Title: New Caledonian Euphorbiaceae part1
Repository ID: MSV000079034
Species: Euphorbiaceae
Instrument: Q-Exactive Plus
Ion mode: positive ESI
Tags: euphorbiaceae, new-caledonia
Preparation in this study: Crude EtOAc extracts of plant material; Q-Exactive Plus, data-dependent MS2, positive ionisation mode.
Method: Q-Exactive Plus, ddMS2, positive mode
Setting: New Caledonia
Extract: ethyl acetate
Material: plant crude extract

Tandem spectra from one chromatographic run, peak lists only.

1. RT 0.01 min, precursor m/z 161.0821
161.082:100 120.056:82 93.045:61 68.050:36 121.064:26 96.045:25 95.061:22 119.061:22 134.071:22 54.035:13 92.050:12 79.029:12 111.056:9 69.045:8 64.004:7 107.061:7 67.030:6 108.056:6

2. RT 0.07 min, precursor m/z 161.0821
161.082:100 120.056:83 93.045:64 68.050:40 121.064:27 96.045:24 134.071:20 95.061:19 119.061:16 63.979:14 79.030:13 54.035:11 92.050:11 69.045:10 111.055:9 63.976:7 107.061:7 67.030:7

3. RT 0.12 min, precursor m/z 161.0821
161.082:100 120.056:90 93.045:76 68.050:40 96.045:30 119.060:24 121.064:23 95.061:22 134.071:21 79.030:18 111.055:14 92.050:12 69.045:12 54.034:11 108.056:4 80.050:4 136.051:4 67.030:4

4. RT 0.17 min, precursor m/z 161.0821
161.082:100 120.056:80 93.045:65 68.050:36 121.064:28 134.071:21 96.045:20 119.061:20 95.061:17 79.030:15 54.035:14 92.050:10 69.045:10 111.056:8 67.030:7 108.056:6 107.061:6 144.055:5

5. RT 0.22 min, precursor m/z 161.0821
161.082:100 120.056:93 93.045:73 68.050:41 121.064:28 95.061:28 96.045:25 119.061:21 134.071:16 79.029:15 54.035:15 69.045:10 111.056:9 67.030:7 92.050:7 66.034:4 78.034:4 136.051:4

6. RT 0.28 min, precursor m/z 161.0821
161.082:100 120.056:85 93.045:74 68.050:40 96.045:26 121.064:25 95.061:23 134.071:20 119.061:20 79.030:11 54.035:11 92.050:10 69.045:9 111.055:9 108.056:7 67.030:7 66.034:6 107.061:6

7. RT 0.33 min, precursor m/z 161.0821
161.082:100 120.056:79 93.045:70 68.050:34 96.045:27 121.064:24 134.071:20 119.061:19 95.061:17 79.030:13 54.035:12 92.050:11 69.045:8 111.055:8 67.030:7 108.056:7 136.051:5 107.061:5

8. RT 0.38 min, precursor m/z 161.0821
161.082:100 120.056:86 93.045:64 68.050:40 121.064:29 96.045:27 119.061:23 95.061:20 134.071:16 54.035:13 79.030:12 111.056:9 92.050:9 108.056:7 69.045:7 67.030:6 107.061:3 66.034:3

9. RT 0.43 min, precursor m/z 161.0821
161.082:100 120.056:99 93.045:71 68.050:37 121.064:28 96.045:26 95.061:24 119.061:23 134.071:18 79.030:11 54.035:10 69.045:9 92.050:8 111.055:8 108.056:7 67.030:6 107.060:6 94.053:6

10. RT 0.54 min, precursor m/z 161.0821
161.082:100 120.056:81 93.045:69 68.050:35 121.064:30 96.045:24 119.061:22 134.071:17 95.061:16 92.050:15 79.029:13 54.035:12 108.056:8 67.030:8 111.055:8 107.061:7 69.045:7 66.034:5

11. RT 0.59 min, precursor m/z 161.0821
161.082:100 120.056:96 93.045:73 68.050:34 121.064:32 96.045:26 134.071:23 95.061:22 119.061:21 79.030:14 54.034:11 92.050:10 67.030:9 111.055:9 69.045:9 108.056:7 94.053:6 107.061:3

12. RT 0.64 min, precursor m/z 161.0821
161.082:100 120.056:82 93.045:58 68.050:38 121.064:24 96.045:21 119.061:20 134.071:19 95.061:17 79.029:14 92.050:11 54.034:11 67.030:9 111.056:8 108.056:7 69.045:4 66.034:3 107.060:3

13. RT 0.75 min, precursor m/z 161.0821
161.082:100 120.056:80 93.045:69 68.050:35 121.064:28 134.071:22 95.061:21 96.045:20 119.060:20 79.030:13 111.055:13 54.035:12 69.045:9 108.056:7 92.050:7 67.030:7 66.034:5 136.051:3

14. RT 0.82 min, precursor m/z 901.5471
545.218:100 573.212:28 499.212:26 529.223:24 517.223:23 546.221:19 605.238:13 555.202:8 518.228:6 527.208:6 69.070:5 574.216:5 535.235:5 473.192:5 530.227:5 501.236:4 500.211:4 563.228:4

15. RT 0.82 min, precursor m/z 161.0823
54.035:100 81.045:74 122.071:74 161.082:67 120.056:59 121.064:53 93.045:37 136.087:28 68.050:21 79.030:18 95.061:17 134.071:16 105.070:13 80.037:13 119.061:12 96.045:10 119.086:9 107.086:8

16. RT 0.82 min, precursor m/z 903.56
546.221:100 545.218:57 531.238:52 547.224:30 500.217:27 574.216:27 518.226:24 530.226:24 559.234:22 515.246:18 499.212:18 485.234:17 529.221:15 517.222:15 573.213:13 606.242:12 532.244:10 575.218:9

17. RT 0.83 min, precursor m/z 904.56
531.237:100 547.224:72 546.221:71 532.241:49 559.233:36 515.245:34 485.233:29 545.217:25 500.216:24 560.237:22 575.219:20 518.225:19 501.222:19 530.225:19 548.227:18 574.215:18 516.249:17 486.243:16

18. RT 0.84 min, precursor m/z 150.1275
150.127:100 61.011:45 108.017:36 67.935:21 126.972:19 120.940:18 140.951:18 72.938:10 135.927:9 99.011:7 109.015:7 68.943:5 138.951:5 102.930:5 134.920:4 90.948:4 132.102:4 144.982:4

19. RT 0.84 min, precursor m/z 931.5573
565.244:100 566.250:62 593.238:14 567.255:9 517.223:9 493.223:9 561.213:8 551.228:8 537.255:6 625.264:6 607.254:5 575.226:5 538.256:4 69.070:4 507.238:4 494.225:3 479.207:3 533.218:3

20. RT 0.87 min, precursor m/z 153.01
123.008:100 109.011:54 79.022:44 101.014:35 148.977:17 141.016:14 61.011:13 130.967:13 114.003:12 118.016:11 71.930:10 63.007:9 72.938:8 122.942:8 111.969:7 132.014:7 150.951:6 139.000:5

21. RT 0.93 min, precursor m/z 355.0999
192.039:100 355.099:53 193.047:35 324.082:15 185.042:7 91.058:6 308.900:5 213.789:4 61.011:4 246.880:4 74.968:3

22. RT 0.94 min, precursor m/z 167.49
134.920:100 79.022:55 157.011:51 78.014:34 152.930:30 61.011:27 62.991:20 116.909:19 150.951:17 90.948:16 134.956:14 126.103:11 71.930:10 114.986:10 72.938:9 141.016:9 139.000:7 143.967:7

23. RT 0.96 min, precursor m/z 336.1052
336.105:100 62.019:14 64.914:14 174.052:13 208.883:12 64.911:12 61.011:7 150.951:7 225.886:6 248.879:4 168.961:4 294.352:4 181.816:4 184.979:3 79.002:3

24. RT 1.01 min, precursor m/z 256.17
134.956:100 150.951:79 178.946:47 152.967:42 196.957:34 150.103:30 168.962:19 61.011:6 133.959:5 90.948:5 89.940:4 72.938:2 118.943:2 210.123:2

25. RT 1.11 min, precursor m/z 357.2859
227.175:100 114.092:92 244.202:50 357.286:45 340.259:28 131.118:28 209.165:22 339.275:13 96.081:12 322.249:10 226.190:7 228.179:7 341.260:5 245.205:4 113.107:4 115.095:2 210.149:2

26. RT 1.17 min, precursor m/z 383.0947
185.042:100 221.042:56 151.039:38 319.855:8 122.875:8 114.992:7 219.149:7 63.059:7 159.059:7

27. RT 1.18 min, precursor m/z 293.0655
219.065:100 247.060:93 187.039:89 159.044:83 221.045:80 215.034:69 193.050:48 263.055:48 85.029:44 275.055:43 195.029:41 205.050:36 293.065:32 216.041:32 191.034:31 233.044:29 217.049:24 204.042:21

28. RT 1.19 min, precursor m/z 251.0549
205.049:100 233.044:70 177.055:37 219.029:33 191.034:26 175.039:21 147.044:12 206.053:9 119.049:7 190.026:7 173.023:7 234.047:6 233.125:6 149.060:6 145.029:5 192.041:4 162.031:3 218.021:3

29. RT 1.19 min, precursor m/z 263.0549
195.029:100 245.044:41 175.039:30 217.049:24 147.044:17 230.020:17 207.065:16 235.060:16 189.054:13 79.022:13 227.034:12 263.055:11 202.026:11 193.050:9 220.036:9 161.059:8 180.004:8 203.034:8

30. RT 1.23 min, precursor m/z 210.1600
210.160:100 126.103:12 154.097:3 166.134:2 112.076:2 127.106:1 84.056:1 192.149:1 84.081:1 167.070:1

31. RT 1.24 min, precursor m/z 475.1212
475.121:100 161.021:28 152.135:7 364.022:6 149.109:6 169.084:5

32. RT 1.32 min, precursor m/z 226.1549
226.155:100 100.112:100 209.165:16 142.097:13 208.144:13 167.004:6 166.007:6 84.081:5 83.086:4 55.055:4 143.081:4 165.007:3 125.071:3 64.015:3 95.050:2 133.101:2

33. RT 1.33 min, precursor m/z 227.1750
100.112:100 209.165:15 227.176:7 83.086:6 101.116:5 208.145:4 167.003:3 55.055:3 64.038:3 142.098:2

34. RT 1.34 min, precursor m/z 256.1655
256.165:100 210.124:78 225.147:62 184.108:56 224.139:15 166.134:9 197.116:6 134.956:6 211.127:5 226.151:4 154.097:4 238.155:3 166.097:3 185.111:3 165.126:2 198.123:2 164.118:2 150.103:2

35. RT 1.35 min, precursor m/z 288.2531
102.092:100 288.253:44 202.180:27 62.061:13 69.070:9 85.065:6 184.170:5 128.107:4 103.095:4 65.884:2 123.117:2

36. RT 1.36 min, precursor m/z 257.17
210.124:100 225.147:78 184.108:65 257.168:30 211.127:19 224.139:18 226.150:17 166.134:12 185.112:10 197.116:8 134.956:7 154.098:4 166.097:4 150.951:4 150.102:4 164.118:3 165.126:3 198.122:3

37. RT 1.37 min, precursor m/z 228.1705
72.056:100 100.113:51 228.171:50 60.056:26 133.101:19 210.160:18 61.011:18 150.128:16 107.086:15 150.951:15 94.065:13 81.070:12 142.950:10 105.070:10 101.116:9 192.149:6 109.101:5 167.070:5

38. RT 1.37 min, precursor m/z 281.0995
206.055:100 281.100:57 236.103:19 221.951:4

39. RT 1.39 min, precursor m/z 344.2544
114.092:100 227.175:34 89.060:26 131.118:18 244.202:14 326.244:13 327.226:12 228.159:12 133.085:10 96.081:7 272.161:4 298.176:4 214.143:4 181.050:2 115.095:2 227.154:2

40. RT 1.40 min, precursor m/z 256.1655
256.165:100 210.124:82 225.147:65 184.108:55 224.139:16 197.116:8 166.134:7 211.127:6 226.151:6 134.956:5 154.097:5 185.112:3 165.125:2 178.945:2 158.105:2

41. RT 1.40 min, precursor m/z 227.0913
181.049:100 73.029:41 140.047:40 155.070:39 209.081:16 167.004:11 100.112:11 123.044:10 208.145:10 182.053:5 55.018:5 114.092:5 139.009:4 181.085:4 166.007:4 165.007:4 179.071:3 95.049:3

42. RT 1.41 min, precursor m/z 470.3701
114.092:100 227.175:91 357.286:57 470.370:57 340.259:50 209.165:47 244.202:47 322.248:34 453.344:24 452.359:21 131.118:21 226.191:20 96.081:20 339.277:16 228.159:12 113.108:8 358.289:8 435.332:7

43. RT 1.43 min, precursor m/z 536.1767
205.049:100 222.076:40 177.054:25 217.049:11 123.044:9 234.076:9 311.092:7 229.049:6 206.052:6 189.055:5 339.086:4

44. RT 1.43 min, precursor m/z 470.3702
114.092:100 227.175:81 357.286:45 209.165:43 244.202:40 470.370:40 340.258:36 322.249:30 96.081:24 226.191:22 453.347:20 131.118:20 358.289:19 228.179:17 452.359:15 323.253:14 341.265:12 339.275:10

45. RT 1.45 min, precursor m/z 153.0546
125.060:100 153.055:44 110.036:35 139.039:22 111.045:7 123.008:5 126.063:5 95.013:4 148.977:3 130.967:3 111.969:3 93.034:2 71.930:2 82.042:2 101.014:2 67.055:2

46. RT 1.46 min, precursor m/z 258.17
211.127:100 226.150:69 185.112:56 258.171:32 184.108:30 225.144:24 210.124:22 212.129:17 227.153:14 186.113:8 234.990:8 198.119:7 167.138:7 166.133:4 64.029:3 155.101:3 154.097:3 197.116:2

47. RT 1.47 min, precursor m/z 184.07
153.054:100 125.060:45 154.062:35 169.049:12 170.057:6 110.036:5 139.039:3 84.056:2

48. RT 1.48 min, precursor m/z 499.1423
347.094:100 499.142:68 259.078:11 348.098:8 337.089:5 175.037:5 203.053:5 185.043:5

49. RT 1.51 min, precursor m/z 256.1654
256.165:100 210.124:76 184.108:57 225.147:55 224.139:14 134.956:11 166.134:8 197.116:6 150.951:6 226.151:6 211.127:5 178.946:4 238.154:4 185.112:3 152.967:3 154.097:3 196.957:2 165.126:2

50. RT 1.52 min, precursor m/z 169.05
141.055:100 169.049:39 109.029:27 111.044:20 126.031:17 93.034:15 134.920:11 125.060:10 61.011:8 79.022:6 81.034:6 65.039:6 151.039:6 155.034:4 150.951:4 142.058:4 114.091:3 152.930:3

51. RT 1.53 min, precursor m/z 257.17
210.124:100 184.108:79 225.147:76 134.956:37 257.169:33 150.951:29 211.127:20 224.139:19 178.946:17 226.150:17 152.967:15 196.956:12 185.112:11 166.134:10 197.115:9 238.155:8 168.961:6 154.097:5

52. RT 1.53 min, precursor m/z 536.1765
205.049:100 222.076:46 177.054:21 217.049:11 123.044:9 206.052:7 234.075:7 311.091:7 339.087:4 229.049:3

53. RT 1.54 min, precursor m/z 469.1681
232.070:100 469.168:61 259.078:21 185.041:19 113.021:18 438.150:16 233.074:13 439.155:12 95.011:10 201.037:9 112.013:9 275.089:8 203.052:7 83.011:4 217.047:3 96.018:2 84.018:2 243.084:2

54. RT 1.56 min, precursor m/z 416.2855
89.060:100 133.086:35 403.700:4

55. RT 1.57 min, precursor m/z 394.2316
394.231:100 266.184:29 267.188:2 376.223:1 377.204:1

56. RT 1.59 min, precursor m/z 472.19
234.086:100 472.187:37 235.090:24 441.172:20 259.078:19 185.042:18 113.021:15 277.103:13 201.036:9 203.053:9 95.011:6 112.013:6 442.176:6 219.062:6 440.164:5 202.045:5 309.132:5 311.053:4

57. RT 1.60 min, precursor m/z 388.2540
89.060:100 133.086:30 177.111:3 77.885:2

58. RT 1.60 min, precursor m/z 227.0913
181.049:100 140.047:41 73.029:41 155.070:37 209.081:14 123.044:9 182.053:6 55.018:4 195.136:3 95.049:3 179.070:2 141.050:2 72.056:2 180.112:2

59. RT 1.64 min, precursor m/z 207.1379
95.086:100 123.081:80 149.096:37 207.138:24 161.132:24 119.086:23 189.127:18 107.086:17 121.101:16 147.117:15 67.055:14 85.065:13 165.127:12 105.070:9 124.086:8 123.117:7 147.080:6 164.118:6

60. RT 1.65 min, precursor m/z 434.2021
85.029:100 71.050:65 129.055:32 91.055:15 83.050:9 147.065:7 111.044:5 97.029:5 57.034:4

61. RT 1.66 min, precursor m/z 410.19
410.187:100 203.053:4 247.130:2

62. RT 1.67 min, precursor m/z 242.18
195.132:100 210.156:68 169.117:54 168.113:28 242.176:26 209.149:24 194.129:24 196.135:13 211.159:11 182.125:8 170.119:6 84.960:4 181.121:3 208.145:2 124.087:2

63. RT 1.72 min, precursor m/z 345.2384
114.091:100 228.159:59 327.228:22 245.185:16 132.102:15 227.175:8 96.081:5 229.162:4 115.095:4 214.143:3 328.230:3

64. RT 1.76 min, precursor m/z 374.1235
205.049:100 177.054:58 123.044:24 217.049:19 222.076:16 311.090:8 189.054:7 206.053:6 201.055:5 297.075:4 225.885:4 175.039:4 229.050:4 163.039:4 234.076:3 178.058:3

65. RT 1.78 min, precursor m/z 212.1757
60.056:100 93.070:27 107.086:25 81.070:13 135.117:8 88.076:8 194.165:7 212.176:6 109.101:6 94.065:6 95.086:6 79.055:6 119.060:5 69.070:5 97.065:4 126.102:4 195.093:2 83.086:2

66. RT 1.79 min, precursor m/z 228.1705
228.170:100 72.056:40 109.101:13 210.160:9 151.112:8 133.101:8 107.086:8 93.070:7 121.065:6 177.054:6 150.128:6 139.112:5 73.029:5 81.070:5 181.049:3 61.011:3 69.034:2 114.091:2

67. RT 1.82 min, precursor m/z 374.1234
205.049:100 177.055:69 123.044:32 217.049:21 222.076:17 225.886:12 206.053:10 311.092:5 201.055:5 189.054:5 175.039:4 295.955:3 114.091:3 229.049:3 234.076:3 297.076:2 163.038:2 109.009:2

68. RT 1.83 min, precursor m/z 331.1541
151.075:100 137.060:94 227.106:63 163.075:37 255.101:33 189.091:31 253.086:28 195.080:28 253.122:27 149.060:21 285.112:19 157.065:19 161.059:17 225.091:16 119.049:16 223.075:16 91.055:15 221.096:14

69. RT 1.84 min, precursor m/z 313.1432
151.075:100 189.091:55 137.060:47 119.049:17 157.065:17 253.121:14 91.055:10 129.070:10 221.096:9 107.050:7 95.050:7 175.076:7 249.091:6 218.868:6 151.039:6 174.068:5 281.117:5 152.079:4

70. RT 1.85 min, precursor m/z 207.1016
161.060:100 161.096:29 189.091:25 184.969:17 162.063:9 147.117:6 149.096:5 81.070:5 161.132:5 91.055:4 107.086:4 129.070:4 119.086:4 149.022:4 207.100:4 189.127:4 105.070:4 148.051:2

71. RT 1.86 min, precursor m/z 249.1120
249.112:100 159.080:75 187.075:56 131.085:37 204.078:33 189.091:28 161.096:23 231.101:22 129.070:21 157.065:17 171.080:16 216.078:13 199.075:11 143.085:8 170.072:8 173.059:8 221.117:8 145.065:7

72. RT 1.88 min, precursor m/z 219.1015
189.091:100 174.067:46 219.101:42 201.091:38 159.080:31 131.086:26 157.065:19 141.070:16 129.070:14 175.075:13 169.065:13 186.067:10 190.094:9 158.073:7 192.962:7 170.072:6 191.107:6 134.956:5

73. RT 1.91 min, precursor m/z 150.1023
150.103:100 108.081:26 94.066:10 133.076:9 67.055:4 84.056:3 61.011:3 81.071:3 132.102:3 108.056:2 121.076:2 96.081:2 120.941:1 109.085:1 135.079:1 105.963:1 67.936:1 93.058:1

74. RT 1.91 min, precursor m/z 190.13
176.118:100 150.103:8 123.092:4 148.087:2
